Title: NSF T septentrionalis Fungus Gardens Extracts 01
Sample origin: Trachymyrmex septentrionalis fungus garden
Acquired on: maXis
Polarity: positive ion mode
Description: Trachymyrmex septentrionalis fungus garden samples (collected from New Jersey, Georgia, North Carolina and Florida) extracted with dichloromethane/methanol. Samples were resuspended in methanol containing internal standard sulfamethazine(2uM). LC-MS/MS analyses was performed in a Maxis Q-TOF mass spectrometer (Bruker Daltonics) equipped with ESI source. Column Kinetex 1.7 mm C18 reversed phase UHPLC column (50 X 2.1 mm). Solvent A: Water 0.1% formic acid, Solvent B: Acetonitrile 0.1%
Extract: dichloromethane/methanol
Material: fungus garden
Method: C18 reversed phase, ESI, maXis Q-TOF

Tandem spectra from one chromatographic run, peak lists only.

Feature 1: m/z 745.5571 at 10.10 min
195.0137 6, 195.0271 6, 235.1868 9, 287.0012 6, 288.2397 7, 295.1195 7, 309.2838 6, 343.0140 7, 351.3090 6, 375.2425 8
383.3658 6, 508.4196 6, 521.2966 7, 537.1311 6, 551.4952 7, 573.4894 6, 575.4995 10, 593.2948 6, 601.5134 7, 606.5468 6
633.4215 11, 634.4273 9, 741.4922 6, 741.5297 8, 742.5027 17, 743.5120 18, 743.5548 12, 745.5569 100

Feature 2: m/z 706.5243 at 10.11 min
177.0977 5, 193.1268 6, 210.1205 5, 218.1023 5, 306.1352 5, 324.1604 6, 326.1534 8, 341.2020 5, 421.2578 5, 436.2594 5
466.2590 5, 482.2731 21, 483.2776 7, 537.4910 6, 550.4071 5, 564.4926 5, 565.5453 5, 589.5234 7, 594.4036 72, 595.4039 22
596.4111 5, 636.4937 5, 645.4687 5, 689.5670 5, 703.5137 8, 704.5370 7, 704.6494 8, 706.5216 100

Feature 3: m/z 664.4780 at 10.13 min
216.1689 6, 217.1440 6, 234.1450 9, 242.0599 6, 260.1208 10, 279.1506 7, 318.1991 6, 324.1409 6, 336.2050 8, 380.2088 6
393.3477 8, 396.2410 7, 436.2736 7, 440.2361 7, 464.3229 6, 492.3333 13, 523.4587 10, 548.3980 12, 551.3182 9, 552.3477 51
553.3575 16, 554.3656 11, 562.4113 7, 604.4541 7, 661.5009 20, 662.4958 19, 662.5543 7, 664.4807 100

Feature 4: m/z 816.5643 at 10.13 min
179.0853 4, 184.0732 5, 192.1135 5, 219.1069 5, 234.0856 6, 265.1046 14, 281.1012 6, 283.1161 40, 320.1478 4, 325.1264 5
334.1534 5, 340.1660 4, 362.1562 6, 363.1656 4, 365.1232 4, 379.1696 5, 401.3432 4, 599.5070 16, 600.5089 9, 601.5037 8
635.6125 4, 637.4874 4, 646.4295 5, 756.5555 10, 813.5523 8, 814.5510 19, 815.0274 13, 816.5593 100

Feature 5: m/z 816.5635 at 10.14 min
205.1928 4, 238.1726 4, 263.0888 6, 265.1070 11, 276.1631 3, 281.1001 3, 283.1167 36, 284.1189 5, 293.1723 11, 298.1434 3
308.2171 3, 325.1272 9, 338.1500 4, 362.1642 6, 363.1633 3, 364.1809 4, 380.1714 7, 382.1907 5, 467.3756 3, 536.2844 3
561.3710 4, 597.4742 3, 702.4368 4, 756.5432 7, 757.5410 8, 759.4987 4, 814.5381 14, 816.5578 100

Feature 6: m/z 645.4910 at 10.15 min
177.0872 100, 178.0943 12, 187.0694 12, 190.1195 17, 193.1203 51, 226.1253 18, 227.0432 11, 237.1557 14, 245.1172 19, 247.1362 11
259.1596 11, 265.1785 84, 266.1857 10, 286.1436 48, 304.1595 22, 309.2015 83, 325.2399 11, 332.2198 13, 337.2326 84, 359.2538 10
365.4048 13, 378.2245 46, 406.2231 18, 469.3380 18, 536.3601 16, 559.3978 10, 590.4617 13, 643.4822 19

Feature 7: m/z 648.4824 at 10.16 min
177.0888 67, 178.0873 11, 187.0802 10, 188.1055 14, 190.1234 33, 193.1213 30, 225.0761 10, 227.1052 10, 245.1181 24, 265.1763 16
266.1814 10, 276.1584 16, 286.1438 100, 291.1188 16, 304.1539 40, 309.2083 41, 322.1683 18, 337.2286 16, 338.2339 12, 360.2164 29
378.2286 78, 406.2186 30, 435.2959 11, 469.3468 16, 470.3522 11, 490.3528 11, 536.3564 10, 648.4835 38

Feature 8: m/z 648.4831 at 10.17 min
177.0923 17, 190.1229 44, 193.1196 11, 226.1289 22, 239.1308 13, 245.1142 28, 286.1425 64, 287.1479 19, 304.1552 45, 305.1655 12
322.1654 13, 323.1631 10, 332.2214 28, 350.1612 13, 360.2139 16, 362.2161 10, 378.2282 100, 379.2321 19, 388.2806 13, 406.2232 42
416.2823 12, 424.2362 10, 434.2911 11, 462.2878 14, 470.3565 14, 490.3539 28, 645.4456 14, 648.4780 14

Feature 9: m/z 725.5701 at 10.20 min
206.1921 38, 218.1567 12, 237.0751 20, 237.1096 13, 244.1343 34, 246.1478 58, 262.2521 12, 274.1425 17, 279.0920 19, 290.1374 68
291.1440 14, 292.1453 17, 299.2646 14, 308.1487 24, 316.1122 15, 318.1326 33, 336.1425 100, 337.1475 19, 340.2119 18, 390.2001 13
452.3478 14, 537.4853 57, 544.5065 25, 552.5101 13, 607.3878 14, 616.3729 14, 722.6557 18, 723.5152 16

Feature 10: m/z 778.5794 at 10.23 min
184.0744 45, 185.0774 3, 286.0276 1, 299.0615 1, 355.0695 1, 356.0677 1, 359.0311 1, 438.2325 1, 719.5230 4, 720.5176 2
721.4971 1, 775.5346 4, 776.5321 3, 778.5797 100

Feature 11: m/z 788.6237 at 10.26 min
184.0767 31, 199.1463 9, 207.0964 9, 213.1356 9, 221.1219 8, 255.1899 10, 262.2521 35, 263.2484 13, 280.2648 36, 281.2689 16
298.2731 24, 316.2874 22, 337.2791 10, 370.3384 9, 413.3503 9, 425.3427 10, 552.3345 9, 590.5643 13, 592.5790 11, 608.5596 100
609.5648 55, 610.5609 15, 626.5662 47, 627.5730 11, 627.6368 8, 628.4831 10, 784.4796 11, 785.4862 10

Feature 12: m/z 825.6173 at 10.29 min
253.1489 6, 265.0999 6, 270.1523 5, 288.1595 10, 289.1600 5, 295.1206 5, 298.1421 5, 304.1661 8, 306.1675 9, 307.1721 7
311.1103 5, 316.1501 7, 317.1765 5, 317.2223 5, 332.1478 14, 333.1515 6, 334.1647 100, 335.1692 26, 336.1674 5, 337.1618 5
340.2135 5, 352.1752 40, 353.1782 15, 368.2032 7, 464.3143 7, 480.3401 16, 498.3413 5, 794.6017 7

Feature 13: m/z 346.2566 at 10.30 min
239.8912 5, 259.9608 7, 262.1287 3, 346.2570 100

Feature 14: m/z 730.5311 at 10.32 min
184.0741 14, 193.0860 29, 194.9995 25, 210.0771 12, 221.0760 17, 221.1338 14, 237.0726 29, 239.0865 31, 240.0980 16, 257.1045 18
295.1312 21, 297.2602 20, 308.2443 12, 312.2627 12, 391.2817 57, 449.2064 12, 477.3184 37, 481.3225 15, 538.4911 25, 575.4933 14
589.5178 45, 590.5211 28, 593.3752 12, 607.3936 13, 616.3859 12, 727.5226 14, 728.5050 25, 730.5320 100

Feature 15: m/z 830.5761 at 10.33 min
221.1637 2, 251.1277 2, 260.1613 2, 270.2292 2, 279.1215 6, 289.1644 3, 295.1201 7, 297.1292 3, 298.1322 2, 307.1778 2
334.1634 9, 335.1674 5, 336.1722 2, 352.1735 11, 353.1758 5, 364.1998 2, 371.1844 2, 383.2691 2, 650.5677 7, 658.4277 3
706.5154 2, 718.4426 4, 719.4458 2, 770.5488 14, 771.5597 11, 772.5580 3, 828.5637 6, 830.5764 100

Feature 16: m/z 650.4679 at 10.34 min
169.0890 4, 187.1434 4, 190.1260 5, 213.0782 14, 214.0799 6, 253.0684 5, 264.1289 6, 286.1490 7, 294.1347 7, 304.1585 10
332.2191 5, 339.2892 5, 350.1587 6, 406.2201 4, 423.1940 5, 477.3185 14, 478.3130 5, 535.3150 7, 536.3297 5, 537.3392 36
538.3394 21, 539.3422 6, 589.4454 12, 590.4453 8, 647.4473 49, 648.4517 31, 648.5701 8, 650.4680 100

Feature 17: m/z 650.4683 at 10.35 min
213.0744 42, 231.0827 7, 240.1411 14, 245.1232 7, 250.1445 7, 276.1616 6, 283.1478 7, 294.1403 8, 339.2857 12, 363.1736 7
407.2298 10, 416.2670 6, 425.2062 7, 426.2123 8, 437.2792 7, 477.3207 16, 477.3824 7, 499.9657 8, 535.3318 29, 536.3248 23
537.3456 48, 538.3381 27, 589.4445 49, 590.4456 14, 598.4672 8, 647.4435 59, 648.4517 30, 650.4631 100

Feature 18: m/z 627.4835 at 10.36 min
175.1122 8, 177.0886 8, 193.0507 10, 193.1261 9, 195.0623 11, 196.0660 8, 205.1168 13, 211.0596 19, 213.0759 100, 214.0799 7
219.1776 16, 257.2206 7, 263.1313 10, 267.9973 8, 274.2271 9, 277.1350 9, 291.2745 8, 314.2754 8, 321.2538 10, 337.2408 10
339.2574 13, 355.0706 13, 377.3132 9, 389.2536 8, 452.3621 7, 510.2364 8, 624.2559 7, 625.6403 15

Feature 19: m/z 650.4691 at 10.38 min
195.0664 13, 204.1360 8, 213.0772 49, 242.1993 10, 260.2380 11, 278.2471 15, 288.2299 11, 294.1299 11, 296.2596 10, 304.2267 8
305.1828 10, 423.2061 13, 425.2140 12, 477.3151 35, 535.3246 31, 536.3265 26, 537.3408 32, 538.3434 15, 589.4406 66, 590.4449 15
591.4418 9, 634.5743 40, 635.5876 12, 636.5964 11, 647.4498 54, 648.4550 61, 648.6301 8, 650.4669 100

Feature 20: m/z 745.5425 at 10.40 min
195.0009 5, 207.1008 4, 208.2059 6, 251.0919 7, 253.1076 19, 269.0975 5, 271.1128 4, 290.1386 4, 308.1501 15, 309.1504 5
310.1555 5, 311.1140 3, 327.1628 3, 460.2636 3, 552.4985 3, 572.3853 5, 573.3970 3, 600.5110 13, 601.5112 14, 632.4135 12
633.4108 3, 683.5020 3, 684.5179 23, 685.5245 13, 686.5341 3, 742.5198 18, 743.5306 13, 745.5429 100

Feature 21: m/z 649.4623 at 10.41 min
197.0449 4, 203.1091 4, 211.0582 14, 213.0743 6, 260.2373 6, 262.1136 4, 278.2511 6, 286.1396 5, 296.2604 7, 322.1645 8
350.1704 5, 363.1787 10, 423.1954 5, 439.2132 4, 474.2991 10, 475.3051 13, 477.3981 4, 533.8466 4, 535.3253 31, 536.3256 6
537.3303 9, 587.4282 31, 588.4340 9, 589.4523 15, 634.5841 11, 647.4505 100, 647.5654 4, 649.4637 55

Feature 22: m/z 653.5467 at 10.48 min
190.1226 9, 192.1394 13, 193.0835 4, 216.0965 4, 218.1181 13, 220.0966 22, 221.1040 5, 234.1166 5, 236.1289 11, 252.1241 6
260.2335 7, 261.2206 4, 262.1077 36, 263.1101 10, 264.1234 100, 265.1229 11, 278.2473 11, 280.1204 18, 281.1182 4, 282.1357 11
283.1385 6, 296.2564 6, 356.3484 7, 357.3705 4, 380.3152 4, 544.3599 19, 545.3629 7, 634.5765 20

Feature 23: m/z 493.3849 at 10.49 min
184.0856 6, 195.1023 3, 224.1348 3, 269.1342 28, 270.1450 12, 271.1505 4, 319.8154 3, 331.1682 3, 350.3528 3, 365.3743 3
381.2169 3, 381.2616 100, 382.2641 9, 436.4873 3, 462.3223 3, 478.4362 4, 490.4471 3, 490.5719 2, 491.0485 2, 491.2482 2
493.3821 79

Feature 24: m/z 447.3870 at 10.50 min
173.1290 16, 175.1100 21, 187.1465 14, 188.1565 14, 189.1620 18, 197.1359 15, 201.1693 15, 201.1903 14, 211.1503 18, 215.1438 15
225.0435 14, 225.1633 31, 229.1633 14, 229.1998 19, 239.1850 34, 243.1699 12, 253.1906 16, 269.2316 14, 271.2107 11, 299.2719 28
310.2648 18, 341.3252 17, 353.3209 13, 354.3306 18, 381.3540 19, 393.3541 100, 394.3546 34, 411.3632 69

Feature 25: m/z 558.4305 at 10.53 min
483.3767 3, 515.4045 2, 526.4041 100, 527.4073 33, 528.4163 22, 529.4188 4

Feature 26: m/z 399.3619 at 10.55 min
163.1120 18, 174.1653 23, 175.1450 20, 177.0592 16, 177.1461 26, 191.1770 22, 199.1504 65, 203.1425 49, 205.1973 47, 207.2184 19
213.1066 18, 227.1803 16, 231.2082 22, 233.2245 30, 240.1029 24, 241.1959 30, 242.1959 16, 245.1886 29, 269.2243 18, 287.2772 20
303.3083 100, 304.3111 17, 315.3106 24, 325.2959 25, 329.2845 33, 329.3085 17, 355.3473 19, 381.3497 84

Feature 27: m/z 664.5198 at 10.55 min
192.1348 5, 235.0987 6, 252.9822 5, 257.2479 5, 259.2011 6, 290.1790 7, 314.2071 5, 315.2696 5, 333.2819 5, 347.3302 5
351.2478 12, 392.2367 5, 411.3743 7, 437.2153 5, 489.3111 8, 492.3351 7, 549.4905 7, 551.3527 7, 563.4937 5, 581.9666 5
603.4706 6, 660.5128 5, 661.4466 9, 661.5089 16, 661.5566 7, 662.4704 15, 662.5247 9, 664.5179 100

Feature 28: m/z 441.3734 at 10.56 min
177.1315 7, 178.1309 8, 187.1127 7, 193.1161 9, 205.1189 12, 217.1075 9, 237.0527 6, 238.1675 7, 247.2492 6, 251.1883 8
252.1870 5, 267.2024 11, 275.2654 14, 294.8116 6, 295.8437 5, 296.0784 6, 331.2920 7, 356.2003 5, 365.3246 7, 381.0589 5
384.3194 6, 394.1246 5, 399.3621 14, 410.3485 11, 441.3680 100

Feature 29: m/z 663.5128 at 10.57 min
205.1652 4, 228.0952 4, 229.1178 4, 261.2149 4, 273.1833 4, 274.1891 5, 306.1336 5, 329.1966 5, 346.1953 5, 350.2807 5
351.2490 12, 352.2585 4, 355.2787 4, 370.3571 4, 379.3666 4, 407.2703 5, 440.4397 4, 547.3837 4, 548.3680 6, 603.4736 5
643.4708 4, 660.5153 12, 660.5782 4, 661.4641 16, 661.5273 9, 661.5742 6, 661.6367 4, 663.5135 100

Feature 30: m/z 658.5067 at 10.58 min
160.0695 6, 185.1335 4, 192.1384 4, 195.0663 6, 213.1189 5, 229.1446 5, 241.0682 7, 269.1047 5, 287.2087 4, 313.2743 12
314.2737 5, 336.2249 4, 349.2783 6, 395.3720 7, 416.2490 6, 453.3595 10, 454.3528 8, 455.3627 4, 522.4240 4, 544.3590 17
545.3853 6, 546.3705 30, 547.3802 7, 549.3288 4, 602.4590 5, 656.4916 42, 656.6043 5, 658.5026 100
